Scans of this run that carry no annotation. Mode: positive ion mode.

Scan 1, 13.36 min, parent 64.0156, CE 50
43.435	100
60.910	97
44.660	96
42.468	91
42.071	91
60.239	90
59.736	90
41.562	90
61.617	90
45.988	88
52.727	88
40.663	88
41.203	88
61.236	88
59.041	87
41.742	86
46.960	86
44.115	83

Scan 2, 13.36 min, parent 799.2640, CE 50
110.071	100
84.081	60
86.097	42
120.081	28

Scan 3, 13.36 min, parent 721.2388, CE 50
131.187	100
84.081	94
133.640	81
110.072	80

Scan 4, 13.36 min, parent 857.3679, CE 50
507.365	100

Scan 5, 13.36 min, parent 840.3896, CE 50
110.071	100
129.103	34
120.082	29
544.366	20
649.312	16

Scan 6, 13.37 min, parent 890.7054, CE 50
767.450	100
654.358	55
768.437	39
772.416	39
591.307	35
553.308	30
633.904	30

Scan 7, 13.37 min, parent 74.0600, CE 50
46.065	100
74.060	7

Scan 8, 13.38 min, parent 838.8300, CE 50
110.071	100
386.230	88
445.792	83
160.900	79

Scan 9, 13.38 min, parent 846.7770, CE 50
1096.631	100
1105.584	99

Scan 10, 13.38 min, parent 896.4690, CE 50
813.922	100
466.448	80

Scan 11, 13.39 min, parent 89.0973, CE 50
89.097	100
59.059	9
72.080	7

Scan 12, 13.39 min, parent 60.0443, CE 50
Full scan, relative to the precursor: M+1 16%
60.044	100
43.018	33
42.034	1

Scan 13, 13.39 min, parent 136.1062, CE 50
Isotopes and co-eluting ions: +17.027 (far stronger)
89.097	100
136.106	27
80.925	3

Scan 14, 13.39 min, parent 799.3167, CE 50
798.538	100
2845.860	90
1673.476	84

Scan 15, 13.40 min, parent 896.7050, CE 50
475.974	100

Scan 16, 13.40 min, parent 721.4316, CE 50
287.865	100
389.365	97
86.097	97
110.072	96
84.081	95
505.485	89
330.278	87
284.128	80

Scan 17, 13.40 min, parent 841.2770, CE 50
654.365	100
767.460	93
738.418	62

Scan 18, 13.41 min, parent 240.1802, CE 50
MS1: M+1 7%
198.097	100
54.012	93
224.869	92
151.883	90

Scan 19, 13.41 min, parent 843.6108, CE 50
755.910	100
596.050	100
415.055	89
686.093	85

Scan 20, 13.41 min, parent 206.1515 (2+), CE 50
206.152	100
89.655	52
116.052	51
84.081	50
77.350	48
291.425	47
154.720	43
238.433	43
78.785	42

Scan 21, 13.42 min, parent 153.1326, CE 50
89.097	100
136.106	24
153.133	5

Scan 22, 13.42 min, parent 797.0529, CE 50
511.260	100
557.297	89

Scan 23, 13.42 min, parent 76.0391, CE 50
76.039	100
45.241	85

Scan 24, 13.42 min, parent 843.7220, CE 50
561.707	100

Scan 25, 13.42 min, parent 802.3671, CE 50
110.071	100
377.106	53
84.081	50
194.188	44

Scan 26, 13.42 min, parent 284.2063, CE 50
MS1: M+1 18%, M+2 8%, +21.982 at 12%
228.421	100
232.369	81
133.856	80
93.699	76
100.031	71
53.227	69

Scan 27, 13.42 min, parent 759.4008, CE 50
706.989	100
453.838	99
505.650	93
748.675	91
548.721	88
639.078	87
572.093	83
539.227	82
606.340	80
426.542	80
666.618	77
662.106	77
658.240	76
596.086	73
493.824	72
482.750	70
436.760	70

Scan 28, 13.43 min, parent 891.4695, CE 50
875.994	100

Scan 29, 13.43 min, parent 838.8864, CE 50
756.767	100
165.054	93
600.071	92
496.936	83
225.889	68

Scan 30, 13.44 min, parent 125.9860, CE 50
108.044	100
84.960	34
120.890	23

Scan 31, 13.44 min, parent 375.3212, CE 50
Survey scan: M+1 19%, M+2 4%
99.283	100
69.513	93
247.105	88
82.372	87
70.792	85
162.286	84

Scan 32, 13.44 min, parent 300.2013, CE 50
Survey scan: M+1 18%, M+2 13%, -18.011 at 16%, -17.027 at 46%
136.022	100
56.250	94
211.625	92
221.361	90
52.002	87

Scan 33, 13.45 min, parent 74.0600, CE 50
46.065	100
74.060	8

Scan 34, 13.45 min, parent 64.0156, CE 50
49.601	100
50.050	99
47.390	83

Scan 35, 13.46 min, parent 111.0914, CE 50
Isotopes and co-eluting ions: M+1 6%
111.092	100
70.065	20

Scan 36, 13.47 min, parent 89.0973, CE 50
89.097	100
59.060	8
69.616	7
45.564	7
62.087	6
84.202	6

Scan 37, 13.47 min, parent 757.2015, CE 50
1516.758	100
970.530	94

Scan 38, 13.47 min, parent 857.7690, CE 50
2542.059	100
2010.058	99

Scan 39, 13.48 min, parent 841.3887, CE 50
654.363	100
767.420	81
472.686	76

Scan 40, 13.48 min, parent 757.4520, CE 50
630.180	100

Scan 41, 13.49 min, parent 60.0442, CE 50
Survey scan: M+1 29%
60.044	100
43.018	35
42.034	2

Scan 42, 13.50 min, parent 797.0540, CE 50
654.363	100
767.447	88

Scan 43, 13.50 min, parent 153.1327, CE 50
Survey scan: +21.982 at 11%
89.097	100
136.106	18
127.835	10
71.967	9

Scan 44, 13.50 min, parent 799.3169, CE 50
4299.454	100
3338.696	89

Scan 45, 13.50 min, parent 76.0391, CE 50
58.065	100
76.039	89
50.196	71
43.572	62

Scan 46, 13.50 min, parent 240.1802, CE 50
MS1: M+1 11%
55.688	100
104.008	95
84.310	93

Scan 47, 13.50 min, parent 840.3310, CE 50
110.071	100
757.153	32
129.104	32
151.822	27

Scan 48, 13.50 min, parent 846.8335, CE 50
110.071	100
129.102	34
120.081	26
280.901	14

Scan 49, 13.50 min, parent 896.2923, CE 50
110.071	100
129.102	32
120.081	25
111.075	7

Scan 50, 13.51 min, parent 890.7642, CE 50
553.310	100
767.441	94
768.442	88
638.331	85
794.418	81
476.272	66
425.205	62

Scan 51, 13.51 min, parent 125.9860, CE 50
108.044	100
84.960	35
80.049	30

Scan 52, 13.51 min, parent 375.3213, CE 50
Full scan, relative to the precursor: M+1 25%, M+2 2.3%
76.176	100
93.437	95
143.536	89
84.758	85
51.227	83
198.236	80
51.265	77
148.048	76

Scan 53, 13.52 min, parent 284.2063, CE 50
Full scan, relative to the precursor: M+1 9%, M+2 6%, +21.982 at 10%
52.482	100
154.859	97
85.483	92
62.167	85

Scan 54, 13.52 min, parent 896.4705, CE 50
4476.828	100
4647.789	91

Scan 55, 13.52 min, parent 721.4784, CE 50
110.071	100
104.722	54
86.097	51
213.650	45
94.331	43
110.974	43

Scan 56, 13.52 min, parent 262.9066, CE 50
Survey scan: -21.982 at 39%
164.930	100
169.210	55
167.131	53
109.869	49

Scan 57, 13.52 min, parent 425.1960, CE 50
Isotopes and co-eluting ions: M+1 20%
278.145	100
95.061	99
94.087	91
265.277	85
354.904	80
101.960	78
257.740	78
176.796	69

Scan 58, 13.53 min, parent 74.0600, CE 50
46.065	100
74.060	8

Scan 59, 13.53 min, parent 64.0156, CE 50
40.901	100
40.545	97
44.860	94
41.100	92
59.032	87
49.251	87
48.739	86
60.673	85
43.869	85
49.798	84
43.760	82
47.829	80
41.377	80
47.653	80
52.147	79
46.409	76
61.855	76
42.053	75

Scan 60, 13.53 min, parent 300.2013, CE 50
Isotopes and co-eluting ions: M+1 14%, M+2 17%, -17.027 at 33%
65.036	100
82.091	91
260.887	89
89.060	83

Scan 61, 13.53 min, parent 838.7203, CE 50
948.537	100
1163.072	86

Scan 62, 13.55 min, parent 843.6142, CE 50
720.899	100
787.447	99
671.292	97
498.434	97
726.512	96
704.368	91
552.418	84
721.739	83
589.092	81
525.999	80
466.481	79
840.194	78
433.860	75
424.228	74
773.186	73
425.974	71
424.311	70
476.296	70

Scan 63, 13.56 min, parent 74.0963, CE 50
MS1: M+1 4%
74.096	100
46.065	10

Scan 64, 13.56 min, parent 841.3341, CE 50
767.443	100
654.357	93
772.430	82
821.510	67

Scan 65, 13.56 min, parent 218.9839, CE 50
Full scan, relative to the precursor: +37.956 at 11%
128.752	100
154.942	90
59.019	87
74.946	83
61.231	77

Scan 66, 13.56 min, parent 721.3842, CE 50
574.244	100

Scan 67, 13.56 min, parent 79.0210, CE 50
79.021	100
63.998	20

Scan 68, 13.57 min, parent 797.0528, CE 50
447.038	100

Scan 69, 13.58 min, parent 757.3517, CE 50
715.397	100

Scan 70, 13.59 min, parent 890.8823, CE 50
767.447	100
654.358	71
443.754	55

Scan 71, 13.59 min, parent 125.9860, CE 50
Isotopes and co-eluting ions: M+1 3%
108.044	100
84.960	23
80.050	21
112.131	16

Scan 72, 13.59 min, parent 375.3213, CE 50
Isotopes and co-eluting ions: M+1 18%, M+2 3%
153.220	100
85.574	93
137.723	93
76.327	88
52.542	88
369.331	88
68.146	87
53.736	81
51.483	70

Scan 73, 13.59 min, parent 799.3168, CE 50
683.565	100
541.334	92
699.383	89
469.798	87
761.328	85
579.545	84
400.330	84
493.750	83
694.826	82
442.488	81
464.687	81
689.998	80
508.437	78
438.255	77
642.198	77
428.371	76
472.463	74
504.844	69

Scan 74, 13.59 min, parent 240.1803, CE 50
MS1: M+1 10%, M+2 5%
69.175	100
81.299	98
50.623	97
112.440	89
88.257	88
179.630	86
124.937	86

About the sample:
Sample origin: Homo sapiens (uninfected)
Mass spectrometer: Thermo Orbitrap Exploris 240
Run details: dose: 41 µM; time: 12 h; material: red blood cells; health: uninfected; chromatography: HILIC; Atlantis Premier BEH Z-HILIC (100 x 2.1mm, 1.7um)
Project: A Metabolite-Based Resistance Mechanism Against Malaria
